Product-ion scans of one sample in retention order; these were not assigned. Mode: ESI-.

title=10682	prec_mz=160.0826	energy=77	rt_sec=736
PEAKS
<46.718, 29>; <50.380, 31>
<54.180, 35>; <76.408, 28>
<85.676, 29>; <98.062, 37>
<117.929, 36>; <146.615, 30>
<160.083, 100>
END

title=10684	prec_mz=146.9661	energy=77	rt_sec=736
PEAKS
<45.993, 4>; <61.988, 100>
<129.020, 3>
END

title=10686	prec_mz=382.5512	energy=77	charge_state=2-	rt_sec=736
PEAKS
<96.970, 24>; <102.562, 8>
<107.037, 10>; <134.048, 100>
<158.926, 30>; <160.510, 7>
<174.981, 14>; <211.001, 16>
<254.811, 7>; <272.956, 11>
<339.078, 32>; <346.056, 7>
<357.088, 20>; <408.014, 10>
<419.046, 18>; <532.884, 8>
<686.138, 11>
END

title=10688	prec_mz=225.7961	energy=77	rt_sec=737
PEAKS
<123.902, 28>; <125.900, 100>
<127.898, 28>; <128.877, 4>
<138.072, 4>; <225.796, 19>
END

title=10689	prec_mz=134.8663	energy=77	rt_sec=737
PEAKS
<42.017, 1>; <99.926, 9>
<134.866, 100>
END

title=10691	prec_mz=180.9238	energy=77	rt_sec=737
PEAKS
<42.004, 18>; <50.508, 20>
<53.088, 19>; <54.535, 18>
<83.025, 100>; <117.965, 20>
END

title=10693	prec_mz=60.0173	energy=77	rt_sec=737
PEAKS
<60.017, 100>
END

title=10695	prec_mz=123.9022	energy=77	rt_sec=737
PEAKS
<41.014, 1>; <123.902, 100>
END

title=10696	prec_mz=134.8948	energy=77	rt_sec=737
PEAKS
<48.934, 1>; <50.038, 1>
<99.926, 17>; <134.895, 100>
END

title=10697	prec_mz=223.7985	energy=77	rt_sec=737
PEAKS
<62.901, 3>; <123.902, 100>
<125.900, 98>; <223.798, 25>
END

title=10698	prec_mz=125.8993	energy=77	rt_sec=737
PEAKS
<42.251, 1>; <42.632, 1>
<47.675, 1>; <52.875, 1>
<69.982, 1>; <83.728, 1>
<113.107, 1>; <125.900, 100>
END

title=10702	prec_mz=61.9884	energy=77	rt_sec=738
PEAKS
<45.994, 7>; <61.988, 100>
END

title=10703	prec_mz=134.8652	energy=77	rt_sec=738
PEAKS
<99.926, 11>; <134.866, 100>
END

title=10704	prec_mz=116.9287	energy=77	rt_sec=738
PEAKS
<73.030, 51>; <99.009, 4>
<99.926, 33>; <116.929, 100>
END

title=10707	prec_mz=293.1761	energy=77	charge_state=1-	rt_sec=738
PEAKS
<58.986, 8>; <220.147, 52>
<221.155, 100>; <236.107, 55>
END

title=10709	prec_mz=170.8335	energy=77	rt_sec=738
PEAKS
<47.974, 31>; <95.092, 32>
<170.834, 100>
END

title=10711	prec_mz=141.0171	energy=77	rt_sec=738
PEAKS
<59.014, 100>
END

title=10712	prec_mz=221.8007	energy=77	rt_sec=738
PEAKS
<49.731, 2>; <54.889, 2>
<76.998, 2>; <123.902, 100>
<221.801, 14>
END

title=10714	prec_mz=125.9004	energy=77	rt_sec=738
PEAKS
<61.845, 1>; <78.128, 1>
<95.213, 2>; <125.900, 100>
END

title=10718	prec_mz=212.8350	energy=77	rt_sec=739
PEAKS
<49.538, 7>; <62.108, 8>
<63.320, 8>; <91.442, 8>
<114.937, 100>; <123.902, 31>
<212.835, 10>
END

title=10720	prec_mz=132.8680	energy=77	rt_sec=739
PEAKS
<132.842, 1>; <132.846, 1>
<132.868, 100>; <132.899, 3>
END

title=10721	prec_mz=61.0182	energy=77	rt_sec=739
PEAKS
<44.016, 1>; <61.018, 100>
END

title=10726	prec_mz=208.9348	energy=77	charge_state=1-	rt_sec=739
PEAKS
<51.000, 100>; <51.048, 93>
<67.939, 99>; <72.411, 100>
END

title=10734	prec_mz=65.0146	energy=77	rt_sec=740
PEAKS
<46.225, 4>; <65.015, 100>
END

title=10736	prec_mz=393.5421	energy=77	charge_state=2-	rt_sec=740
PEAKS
<86.510, 67>; <92.831, 74>
<94.057, 100>; <107.208, 73>
<142.337, 68>; <475.558, 72>
<740.839, 74>
END

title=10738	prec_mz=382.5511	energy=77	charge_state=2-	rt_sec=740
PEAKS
<92.025, 3>; <96.970, 21>
<107.037, 5>; <134.047, 100>
<158.926, 21>; <174.981, 9>
<208.039, 4>; <211.002, 15>
<252.303, 2>; <254.945, 3>
<272.957, 11>; <315.025, 3>
<339.078, 32>; <346.057, 6>
<357.090, 17>; <408.013, 9>
<419.046, 22>; <437.055, 4>
<533.073, 3>; <631.059, 3>
<641.194, 3>; <686.143, 12>
END

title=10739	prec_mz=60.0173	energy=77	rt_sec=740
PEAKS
<60.017, 100>
END

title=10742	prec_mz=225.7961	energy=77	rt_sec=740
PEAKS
<123.902, 24>; <125.900, 100>
<127.897, 24>; <225.796, 15>
END

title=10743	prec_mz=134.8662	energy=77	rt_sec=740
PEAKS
<82.022, 1>; <99.926, 11>
<134.866, 100>
END

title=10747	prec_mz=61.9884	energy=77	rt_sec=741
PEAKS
<45.994, 6>; <61.988, 100>
END

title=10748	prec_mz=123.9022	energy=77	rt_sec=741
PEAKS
<40.964, 1>; <52.946, 1>
<57.976, 1>; <123.902, 100>
END

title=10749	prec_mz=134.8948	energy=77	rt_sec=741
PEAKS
<99.926, 11>; <134.895, 100>
END

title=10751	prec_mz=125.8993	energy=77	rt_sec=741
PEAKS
<40.944, 1>; <103.885, 1>
<123.158, 1>; <125.900, 100>
END

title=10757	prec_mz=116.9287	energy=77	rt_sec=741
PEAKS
<73.030, 36>; <91.979, 1>
<99.009, 3>; <99.926, 39>
<116.929, 100>
END

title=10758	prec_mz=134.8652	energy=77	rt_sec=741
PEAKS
<99.926, 12>; <134.866, 100>
END

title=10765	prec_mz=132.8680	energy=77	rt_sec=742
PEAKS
<132.868, 100>; <132.899, 4>
END

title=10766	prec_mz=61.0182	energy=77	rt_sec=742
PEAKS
<61.018, 100>
END

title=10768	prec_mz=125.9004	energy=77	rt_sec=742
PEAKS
<40.426, 1>; <41.071, 1>
<87.626, 1>; <102.977, 1>
<104.364, 1>; <125.900, 100>
END

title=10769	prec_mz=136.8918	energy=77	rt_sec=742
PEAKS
<94.981, 2>; <99.926, 13>
<136.892, 100>
END

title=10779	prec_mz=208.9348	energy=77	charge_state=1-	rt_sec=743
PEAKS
<201.489, 100>
END

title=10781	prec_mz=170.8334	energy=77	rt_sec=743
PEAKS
<91.066, 29>; <115.116, 28>
<170.834, 100>
END

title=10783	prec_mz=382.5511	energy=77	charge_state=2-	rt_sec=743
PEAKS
<92.026, 4>; <96.970, 20>
<107.036, 8>; <134.047, 100>
<158.925, 23>; <174.981, 9>
<175.959, 3>; <192.991, 3>
<208.038, 5>; <211.002, 11>
<254.946, 4>; <272.957, 15>
<290.967, 4>; <328.042, 3>
<339.078, 29>; <346.059, 5>
<357.088, 19>; <408.014, 7>
<419.045, 16>; <533.078, 3>
<622.989, 3>; <686.142, 14>
END

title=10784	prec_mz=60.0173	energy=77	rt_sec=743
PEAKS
<60.017, 100>
END

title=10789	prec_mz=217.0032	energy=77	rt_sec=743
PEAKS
<59.014, 100>; <114.937, 15>
<116.935, 32>; <174.992, 47>
<217.003, 16>
END

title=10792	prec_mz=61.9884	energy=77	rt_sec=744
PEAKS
<45.994, 7>; <61.988, 100>
END

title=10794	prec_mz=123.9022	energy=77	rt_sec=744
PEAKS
<41.015, 1>; <53.063, 1>
<82.041, 1>; <123.902, 100>
END

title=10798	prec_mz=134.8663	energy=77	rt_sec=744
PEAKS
<92.114, 1>; <99.926, 14>
<134.866, 100>
END

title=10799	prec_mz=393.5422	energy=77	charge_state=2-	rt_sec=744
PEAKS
<129.639, 65>; <246.828, 71>
<258.744, 69>; <304.254, 67>
<359.060, 73>; <416.710, 74>
<708.124, 100>
END

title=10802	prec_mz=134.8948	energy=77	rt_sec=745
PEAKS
<69.933, 1>; <97.089, 1>
<99.926, 12>; <134.895, 100>
END

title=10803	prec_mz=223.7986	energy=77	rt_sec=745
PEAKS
<123.902, 100>; <125.900, 83>
<223.799, 29>
END

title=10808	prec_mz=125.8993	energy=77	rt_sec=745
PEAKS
<84.152, 1>; <94.439, 2>
<121.698, 1>; <125.900, 100>
END

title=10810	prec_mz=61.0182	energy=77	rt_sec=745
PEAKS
<61.018, 100>
END

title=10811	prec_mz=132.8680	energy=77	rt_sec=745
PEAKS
<71.014, 1>; <115.004, 2>
<124.971, 1>; <132.868, 100>
END

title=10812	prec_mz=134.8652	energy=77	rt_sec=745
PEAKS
<99.926, 14>; <134.866, 100>
END

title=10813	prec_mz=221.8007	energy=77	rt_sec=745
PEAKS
<53.582, 2>; <62.587, 2>
<74.033, 2>; <123.902, 100>
<150.429, 2>; <221.801, 10>
END

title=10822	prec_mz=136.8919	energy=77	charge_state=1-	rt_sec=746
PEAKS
<78.959, 3>; <80.965, 4>
<99.926, 13>; <136.892, 100>
END

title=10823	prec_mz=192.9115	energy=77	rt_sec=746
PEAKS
<50.000, 7>; <76.970, 12>
<78.959, 7>; <81.018, 7>
<97.931, 34>; <114.934, 12>
<128.921, 7>; <157.899, 9>
<174.901, 100>; <192.912, 92>
END

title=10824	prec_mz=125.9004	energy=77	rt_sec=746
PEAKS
<41.210, 1>; <53.538, 1>
<101.176, 1>; <125.900, 100>
END

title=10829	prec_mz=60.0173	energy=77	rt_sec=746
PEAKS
<60.017, 100>
END

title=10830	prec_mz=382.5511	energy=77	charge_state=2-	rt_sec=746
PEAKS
<83.991, 6>; <96.970, 14>
<107.037, 10>; <118.030, 6>
<125.933, 6>; <134.047, 100>
<155.826, 6>; <158.926, 26>
<192.990, 6>; <211.001, 11>
<263.629, 6>; <272.957, 12>
<339.079, 28>; <357.087, 9>
<408.013, 9>; <419.044, 9>
<686.142, 10>
END

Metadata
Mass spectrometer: Thermo Orbitrap Exploris 240
Run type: pooled QC
This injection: material: Bacterial cells
Study: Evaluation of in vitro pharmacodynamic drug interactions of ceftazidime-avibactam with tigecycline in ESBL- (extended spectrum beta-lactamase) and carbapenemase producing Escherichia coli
